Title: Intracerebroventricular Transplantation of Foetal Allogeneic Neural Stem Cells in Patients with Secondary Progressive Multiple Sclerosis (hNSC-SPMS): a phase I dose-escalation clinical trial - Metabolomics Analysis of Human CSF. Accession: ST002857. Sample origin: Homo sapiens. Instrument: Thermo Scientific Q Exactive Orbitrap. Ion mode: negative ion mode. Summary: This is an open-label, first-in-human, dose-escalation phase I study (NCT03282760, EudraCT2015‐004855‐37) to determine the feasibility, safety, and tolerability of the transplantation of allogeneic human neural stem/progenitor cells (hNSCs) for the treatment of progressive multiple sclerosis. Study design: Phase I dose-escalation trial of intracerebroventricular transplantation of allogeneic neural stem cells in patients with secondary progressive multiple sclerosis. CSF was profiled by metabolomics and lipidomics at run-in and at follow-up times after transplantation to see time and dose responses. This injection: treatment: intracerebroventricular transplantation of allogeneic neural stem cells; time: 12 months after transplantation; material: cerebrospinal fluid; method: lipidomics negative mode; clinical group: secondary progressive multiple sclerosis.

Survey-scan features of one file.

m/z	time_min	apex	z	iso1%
239.1512	0.81	7.2e3	-	-
204.9034	0.82	2.5e4	-	-
265.1672	0.82	1.1e4	-	-
327.1928	0.82	8.5e3	-	-
216.0887	0.82	8.4e3	-	-
466.1120	0.83	1.1e4	-	-
161.0823	0.83	1.1e4	-	-
257.1406	0.83	9.8e3	-	-
215.1398	0.83	8.9e3	-	-
183.1131	0.83	9.6e4	-	-
190.0978	0.83	8.1e4	-	-
238.8916	0.83	9.4e3	-	-
242.1509	0.83	9.0e3	-	-
152.9671	0.84	1.2e4	-	-
198.9049	0.85	1.5e4	-	-
159.0554	0.85	1.4e4	-	-
320.1981	0.85	1.2e4	-	-
164.0900	0.85	8.5e3	-	-
200.0928	0.85	8.3e3	-	-
195.1384	0.85	8.0e3	-	-
134.0460	0.85	7.0e3	-	-
162.8925	0.86	8.3e4	-	-
226.0285	0.86	8.8e3	-	-
237.8710	0.87	1.3e4	-	-
290.1623	0.87	9.1e3	-	-
246.1356	0.87	8.6e3	-	-
161.8931	0.87	3.7e4	-	-
158.8921	0.87	3.4e4	-	-
271.2282	0.87	1.0e4	-	-
236.8703	0.87	8.2e3	-	-
191.1013	0.88	8.9e3	-	-
251.1151	0.88	7.6e3	-	-
177.0770	0.89	3.7e4	-	-
746.1376	0.89	1.1e4	-	-
308.1982	0.89	1.0e4	-	-
372.0661	0.89	8.7e3	-	-
319.1776	0.89	8.4e3	-	-
148.0869	0.89	8.4e3	-	-
142.0499	0.89	8.3e3	-	-
194.9811	0.89	7.3e3	-	-
